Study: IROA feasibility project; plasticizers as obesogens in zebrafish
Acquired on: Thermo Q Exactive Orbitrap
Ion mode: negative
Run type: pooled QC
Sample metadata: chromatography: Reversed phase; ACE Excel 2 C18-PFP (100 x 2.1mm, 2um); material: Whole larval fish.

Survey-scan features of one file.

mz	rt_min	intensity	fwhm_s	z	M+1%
100.988	5.05	5.2e4	1	-	-
132.030	5.05	1.5e4	1	-	-
88.901	5.06	8.3e4	1	-	-
178.977	5.06	1.3e4	2	-	-
536.897	5.06	1.3e4	7	-	-
103.999	5.06	1.2e4	3	-	-
100.988	5.07	5.0e4	2	-	-
198.894	5.07	1.7e4	1	-	-
222.947	5.07	1.7e4	4	-	-
127.015	5.08	1.4e4	2	-	-
191.020	5.09	1.2e4	2	-	-
115.015	5.09	1.3e4	2	-	-
424.921	5.10	3.1e4	41	-	-
160.918	5.10	1.1e4	4	-	-
100.988	5.11	5.4e4	2	-	-
176.961	5.12	2.0e4	2	-	-
88.902	5.13	3.2e4	3	-	-
202.970	5.13	2.3e4	5	-	-
178.977	5.13	1.5e4	4	-	-
313.945	5.13	1.3e4	5	-	-
100.988	5.13	4.8e4	1	-	-
144.976	5.13	1.7e4	2	-	-
152.978	5.14	2.4e4	2	-	-
98.024	5.14	1.6e4	1	-	-
100.988	5.15	5.9e4	1	-	-
286.934	5.15	1.4e4	1	-	-
140.986	5.16	1.7e4	3	-	-
100.988	5.18	5.3e4	2	-	-
94.980	5.18	1.6e4	2	-	-
308.930	5.19	1.3e4	2	-	-
263.939	5.19	1.3e4	1	-	-
88.902	5.21	6.2e4	2	-	-
100.988	5.21	4.8e4	1	-	-
219.893	5.21	1.9e4	4	-	-
203.983	5.21	1.2e4	1	-	-
89.077	5.22	3.1e4	2	-	-
230.976	5.22	1.1e4	4	-	-
100.988	5.22	5.3e4	2	-	-
130.014	5.23	1.3e4	1	-	-
117.986	5.24	8.9e4	223	-	-
136.932	5.25	1.6e4	1	-	-
184.970	5.26	1.5e4	1	-	-
89.011	5.26	6.9e4	2	-	-
100.988	5.27	5.4e4	2	-	-
88.899	5.28	8.8e4	3	-	-
89.024	5.28	2.2e4	3	-	-
89.075	5.28	9.0e4	3	-	-
352.931	5.28	1.3e4	2	-	-
133.014	5.29	2.0e4	6	-	-
221.940	5.29	1.8e4	1	-	-
156.962	5.30	1.5e4	2	-	-
310.917	5.31	1.2e4	2	-	-
88.901	5.31	5.8e4	2	-	-
256.901	5.31	1.3e4	2	-	-
100.988	5.31	5.2e4	3	-	-
229.963	5.31	1.4e4	2	-	-
176.961	5.32	1.4e4	2	-	-
115.999	5.32	1.2e4	11	-	-
536.898	5.32	1.3e4	3	-	-
219.949	5.32	1.4e4	2	-	-
313.946	5.33	1.1e4	5	-	-
246.970	5.35	1.4e4	2	-	-
132.995	5.35	2.0e4	2	-	-
286.934	5.35	1.2e4	6	-	-
198.894	5.36	1.7e4	2	-	-
100.988	5.37	5.1e4	2	-	-
446.899	5.37	1.3e4	4	-	-
162.982	5.37	2.0e4	4	-	-
246.944	5.38	1.9e4	3	-	-
278.980	5.38	2.5e4	8	-	-
150.962	5.40	1.7e4	1	-	-
334.877	5.40	1.3e4	2	-	-
156.962	5.41	1.3e4	8	-	-
290.947	5.41	2.1e4	1	-	-
198.894	5.41	1.8e4	3	-	-
180.999	5.42	1.3e4	8	-	-
144.923	5.42	1.8e4	2	-	-
446.900	5.43	1.4e4	1	-	-
134.994	5.43	7.5e4	219	-	-
100.988	5.43	6.3e4	4	-	-
330.922	5.43	1.3e4	3	-	-
231.978	5.44	1.3e4	9	-	-
178.977	5.44	1.2e4	5	-	-
308.930	5.45	1.3e4	2	-	-
100.988	5.45	5.6e4	1	-	-
268.953	5.46	1.9e4	4	-	-
103.999	5.46	1.2e4	3	-	-
94.980	5.46	1.1e4	2	-	-
222.936	5.47	1.8e4	1	-	-
221.941	5.47	1.7e4	2	-	-
89.074	5.47	9.5e4	2	-	-
130.014	5.48	1.6e4	2	-	-
88.899	5.48	9.8e4	2	-	-
248.960	5.48	1.9e4	2	-	-
157.979	5.48	1.5e4	2	-	-
197.940	5.48	1.1e4	12	-	-
100.988	5.49	5.3e4	2	-	-
89.077	5.49	2.6e4	2	-	-
115.999	5.49	1.2e4	2	-	-
642.858	5.49	1.1e4	2	-	-
160.918	5.50	1.3e4	2	-	-
172.970	5.51	1.9e4	11	-	-
224.963	5.51	1.9e4	5	-	-
230.976	5.51	1.2e4	2	-	-
160.842	5.51	1.1e4	4	-	-
302.899	5.53	1.3e4	4	-	-
446.899	5.53	1.2e4	4	-	-
162.988	5.53	1.2e4	5	-	-
263.939	5.53	1.1e4	3	-	-
100.988	5.54	5.7e4	6	-	-
258.971	5.56	1.3e4	1	-	-
536.897	5.56	1.2e4	7	-	-
238.877	5.56	1.4e4	2	-	-
120.002	5.57	1.4e4	2	-	-
144.945	5.57	1.2e4	1	-	-
78.958	5.59	1.7e4	1	-	-
89.075	5.60	9.3e4	1	-	-
88.901	5.60	5.6e4	1	-	-
103.999	5.60	1.2e4	2	-	-
298.916	5.61	1.6e4	1	-	-
222.947	5.61	1.6e4	1	-	-
313.946	5.62	1.2e4	4	-	-
344.880	5.63	1.3e4	1	-	-
100.988	5.64	5.2e4	4	-	-
176.961	5.64	1.7e4	2	-	-
148.955	5.65	2.1e4	6	-	-
330.923	5.65	1.3e4	2	-	-
88.899	5.66	9.2e4	2	-	-
114.989	5.66	1.4e4	2	-	-
230.976	5.66	1.2e4	2	-	-
146.946	5.67	2.8e4	96	-	-
259.876	5.67	2.2e4	1	-	-
221.941	5.67	1.6e4	1	-	-
211.056	5.67	1.1e4	3	-	-
219.893	5.68	1.6e4	2	-	-
160.918	5.71	1.2e4	3	-	-
89.076	5.71	7.6e4	2	-	-
150.962	5.71	1.4e4	1	-	-
156.962	5.71	1.4e4	4	-	-
144.923	5.71	1.3e4	1	-	-
246.944	5.72	1.4e4	2	-	-
94.980	5.72	1.2e4	11	-	-
162.839	5.72	1.2e4	3	-	-
536.897	5.72	1.2e4	1	-	-
238.878	5.73	1.4e4	1	-	-
286.934	5.73	1.2e4	2	-	-
89.075	5.74	8.6e4	2	-	-
88.902	5.74	2.7e4	2	-	-
178.957	5.74	1.4e4	2	-	-
222.947	5.74	1.6e4	3	-	-
88.899	5.75	7.7e4	2	-	-
215.010	5.75	2.2e4	1	-	-
248.960	5.76	2.2e4	2	-	-
100.988	5.77	3.6e4	1	-	-
89.024	5.78	2.4e4	14	-	-
298.916	5.79	1.6e4	2	-	-
88.902	5.80	5.3e4	2	-	-
78.958	5.82	1.6e4	3	-	-
88.966	5.83	8.4e4	2	-	-
89.011	5.83	8.4e4	2	-	-
102.948	5.83	1.1e4	2	-	-
344.880	5.84	1.1e4	3	-	-
446.901	5.84	1.3e4	2	-	-
117.019	5.84	1.2e4	7	-	-
189.999	5.85	1.9e4	8	-	-
103.999	5.85	1.8e4	2	-	-
89.075	5.85	8.5e4	1	-	-
100.988	5.85	4.0e4	3	-	-
89.076	5.86	5.6e4	2	-	-
269.855	5.86	1.1e4	1	-	-
246.944	5.86	1.6e4	2	-	-
530.880	5.86	1.6e4	3	-	-
89.024	5.87	2.7e4	27	-	-
259.875	5.87	2.5e4	2	-	-
73.996	5.87	1.3e4	4	-	-
100.988	5.88	4.4e4	3	-	-
88.901	5.89	5.7e4	1	-	-
208.947	5.89	1.5e4	3	-	-
134.009	5.89	1.3e4	3	-	-
226.928	5.89	1.2e4	3	-	-
330.922	5.90	1.5e4	1	-	-
88.899	5.90	7.7e4	2	-	-
89.076	5.91	8.6e4	2	-	-
184.970	5.91	1.7e4	2	-	-
162.004	5.92	1.1e4	6	-	-
308.915	5.92	1.4e4	1	-	-
102.949	5.94	1.1e4	3	-	-
191.020	5.94	1.4e4	2	-	-
88.965	5.95	9.1e4	3	-	-
88.899	5.95	8.3e4	3	-	-
100.988	5.95	3.7e4	3	-	-
238.878	5.95	1.7e4	2	-	-
132.868	5.96	1.1e4	2	-	-
143.046	5.97	1.5e4	2	-	-
88.965	5.98	9.1e4	2	-	-
100.988	5.98	3.1e4	3	-	-
229.963	5.98	1.1e4	6	-	-
189.999	5.98	1.7e4	7	-	-
268.953	5.99	1.5e4	1	-	-
446.900	5.99	1.1e4	2	-	-
211.981	6.00	2.5e4	41	-	-
112.989	6.00	1.1e4	4	-	-
318.828	6.00	1.1e4	2	-	-
88.901	6.01	3.8e4	1	-	-
219.893	6.02	1.7e4	1	-	-
246.944	6.02	1.6e4	2	-	-
256.902	6.02	1.1e4	2	-	-
89.076	6.04	3.3e4	3	-	-
88.965	6.05	8.0e4	3	-	-
112.989	6.05	1.4e4	1	-	-
298.916	6.06	1.4e4	2	-	-
286.933	6.06	1.0e4	2	-	-
149.009	6.07	3.3e4	45	-	-
174.004	6.07	2.2e4	7	-	-
90.019	6.07	1.0e4	7	-	-
148.025	6.07	6.9e4	62	-	-
196.941	6.08	1.1e4	1	-	-
231.932	6.09	1.2e4	2	-	-
226.928	6.09	1.2e4	1	-	-
170.942	6.10	2.1e4	23	-	-
201.015	6.10	2.6e4	33	-	-
259.876	6.10	1.7e4	5	-	-
100.988	6.11	3.0e4	21	-	-
92.025	6.11	6.9e4	15	-	-
86.007	6.11	1.8e4	5	-	-
105.019	6.11	1.3e4	3	-	-
340.937	6.11	1.0e4	4	-	-
89.010	6.12	8.1e4	9	-	-
127.999	6.13	2.8e4	4	-	-
101.007	6.13	2.6e4	46	-	-
136.932	6.13	1.2e4	5	-	-
88.964	6.13	7.6e4	5	-	-
146.010	6.13	4.0e4	49	-	-
178.957	6.13	1.4e4	3	-	-
89.075	6.14	6.2e4	2	-	-
112.989	6.14	1.3e4	2	-	-
88.966	6.15	7.9e4	9	-	-
92.025	6.15	7.4e4	2	-	-
202.970	6.15	1.7e4	10	-	-
158.009	6.17	3.0e4	49	-	-
88.901	6.17	4.8e4	3	-	-
142.015	6.19	3.5e4	61	-	-
173.020	6.19	1.1e4	4	-	-
92.025	6.19	7.7e4	2	-	-
89.011	6.19	4.2e4	1	-	-
310.931	6.19	1.8e4	7	-	-
219.893	6.20	1.8e4	1	-	-
229.963	6.20	1.1e4	1	-	-
128.010	6.20	1.1e4	1	-	-
89.076	6.21	7.2e4	2	-	-
160.842	6.21	1.5e4	6	-	-
191.020	6.21	1.3e4	2	-	-
162.839	6.21	1.5e4	6	-	-
93.007	6.22	2.7e4	29	-	-
114.990	6.22	1.5e4	2	-	-
100.985	6.22	1.0e4	2	-	-
154.026	6.23	1.0e4	1	-	-
185.020	6.23	1.6e4	6	-	-
89.075	6.24	6.7e4	3	-	-
261.951	6.24	1.2e4	2	-	-
88.901	6.25	3.7e4	2	-	-
219.893	6.25	1.6e4	2	-	-
88.899	6.26	5.7e4	1	-	-
231.956	6.26	1.8e4	5	-	-
92.025	6.27	8.8e4	4	-	-
89.010	6.27	7.2e4	5	-	-
112.004	6.27	7.1e4	59	-	-
139.015	6.27	3.8e4	62	-	-
115.999	6.27	3.6e4	62	-	-
231.025	6.27	2.2e4	35	-	-
132.995	6.27	1.9e4	4	-	-
219.026	6.27	1.2e4	3	-	-
133.014	6.27	3.5e4	68	-	-
115.015	6.27	2.8e4	77	-	-
228.050	6.27	1.5e4	3	-	-
162.004	6.27	1.0e4	4	-	-
379.122	6.28	2.9e4	2	-	-
344.039	6.28	1.7e4	3	-	-
148.944	6.28	1.4e4	1	-	-
232.060	6.28	9.4e4	3	1	11
138.031	6.28	6.4e4	71	-	-
169.088	6.28	5.0e4	3	-	-
171.041	6.28	4.7e4	67	-	-
306.066	6.28	2.9e4	3	-	-
368.036	6.28	2.3e4	3	-	-
148.955	6.28	2.0e4	4	-	-
316.022	6.28	1.6e4	2	-	-
221.941	6.28	1.5e4	2	-	-
150.031	6.28	1.3e4	3	-	-
276.049	6.28	1.1e4	2	-	-
294.029	6.29	3.1e4	3	-	-
153.065	6.29	1.4e4	2	-	-
172.970	6.29	1.4e4	5	-	-
92.025	6.29	9.8e4	5	-	-
92.007	6.29	6.4e4	49	-	-
89.075	6.29	4.5e4	1	-	-
97.004	6.29	3.6e4	5	-	-
282.069	6.29	2.4e4	3	-	-
117.019	6.29	1.7e4	6	-	-
132.868	6.29	1.4e4	4	-	-
186.052	6.29	1.2e4	3	-	-
155.010	6.29	3.2e4	23	-	-
112.015	6.29	1.1e4	1	-	-
187.035	6.30	3.8e4	50	-	-
142.026	6.30	1.1e4	3	-	-
143.010	6.30	1.1e4	5	-	-
99.019	6.30	6.6e4	19	-	-
238.878	6.30	1.3e4	1	-	-
160.025	6.31	2.4e4	38	-	-
132.030	6.31	7.6e4	82	-	-
129.976	6.31	1.1e4	2	-	-
215.031	6.31	1.7e4	8	-	-
104.035	6.31	1.0e4	3	-	-
146.046	6.32	1.5e4	4	-	-
131.018	6.32	1.4e4	3	-	-
150.962	6.32	1.3e4	2	-	-
176.020	6.32	1.1e4	2	-	-
112.989	6.35	1.5e4	2	-	-
91.030	6.35	1.0e4	2	-	-
88.899	6.36	3.5e4	2	-	-
258.916	6.36	1.1e4	3	-	-
261.951	6.37	1.3e4	3	-	-
246.944	6.37	1.2e4	5	-	-
89.010	6.38	6.7e4	21	-	-
89.075	6.39	5.6e4	2	-	-
136.932	6.39	1.5e4	7	-	-
137.981	6.40	1.6e4	2	-	-
104.035	6.40	1.1e4	3	-	-
88.899	6.40	6.0e4	1	-	-
127.999	6.41	1.6e4	2	-	-
160.976	6.41	1.1e4	1	-	-
199.036	6.41	1.2e4	1	-	-
198.894	6.41	1.1e4	2	-	-
127.999	6.43	1.3e4	1	-	-
103.999	6.43	1.1e4	2	-	-
148.943	6.43	1.1e4	1	-	-
92.025	6.44	9.1e4	7	1	5
109.004	6.44	1.7e4	9	-	-
268.953	6.44	1.1e4	3	-	-
118.015	6.44	8.3e4	88	-	-
88.966	6.44	6.5e4	10	-	-
90.980	6.44	1.1e4	2	-	-
127.999	6.44	1.5e4	1	-	-
208.947	6.44	1.1e4	2	-	-
92.007	6.46	6.1e4	14	-	-
127.999	6.46	1.3e4	3	-	-
169.026	6.47	4.3e4	62	-	-
100.987	6.47	1.4e4	2	-	-
89.075	6.48	6.3e4	2	-	-
238.878	6.48	1.2e4	2	-	-
88.901	6.48	3.0e4	3	-	-
102.019	6.49	7.0e4	93	-	-
96.009	6.49	4.8e4	26	-	-
156.963	6.49	1.1e4	7	-	-
100.988	6.50	1.3e4	15	-	-
199.036	6.50	1.2e4	2	-	-
112.989	6.51	1.9e4	4	-	-
147.041	6.51	1.3e4	2	-	-
305.942	6.51	1.2e4	8	-	-
90.980	6.51	1.1e4	6	-	-
254.042	6.52	1.0e4	2	-	-
127.998	6.52	1.5e4	3	-	-
170.057	6.52	1.4e4	7	-	-
101.035	6.53	1.3e4	1	-	-
199.981	6.53	2.8e4	91	-	-
99.019	6.54	7.3e4	13	-	-
89.075	6.55	5.2e4	3	-	-
308.915	6.55	1.1e4	9	-	-
88.899	6.55	4.2e4	1	-	-
197.940	6.55	1.1e4	5	-	-
261.951	6.55	1.6e4	6	-	-
92.025	6.57	9.5e4	3	-	-
198.894	6.57	1.2e4	7	-	-
85.012	6.57	1.3e4	7	-	-
88.901	6.57	3.7e4	2	-	-
127.999	6.57	1.5e4	3	-	-
92.007	6.58	6.4e4	3	-	-
92.025	6.59	9.4e4	3	-	-
95.024	6.61	3.4e4	20	-	-
105.019	6.62	1.8e4	46	-	-
92.007	6.62	5.7e4	2	-	-
89.024	6.62	2.8e4	22	-	-
117.030	6.62	1.4e4	10	-	-
96.009	6.63	5.4e4	30	-	-
159.041	6.63	2.0e4	64	-	-
78.958	6.63	1.8e4	40	-	-
89.075	6.64	5.4e4	4	-	-
334.922	6.64	1.2e4	4	-	-
91.093	6.64	1.1e4	2	-	-
98.024	6.64	9.2e4	49	-	-
88.899	6.64	4.2e4	3	-	-
127.999	6.64	1.2e4	2	-	-
99.019	6.65	8.4e4	8	-	-
242.042	6.65	2.2e4	42	-	-
146.046	6.65	1.6e4	26	-	-
198.936	6.65	8.6e4	344	-	-
219.893	6.65	1.6e4	6	-	-
127.999	6.65	1.1e4	3	-	-
175.036	6.65	1.1e4	6	-	-
88.901	6.66	2.3e4	8	-	-
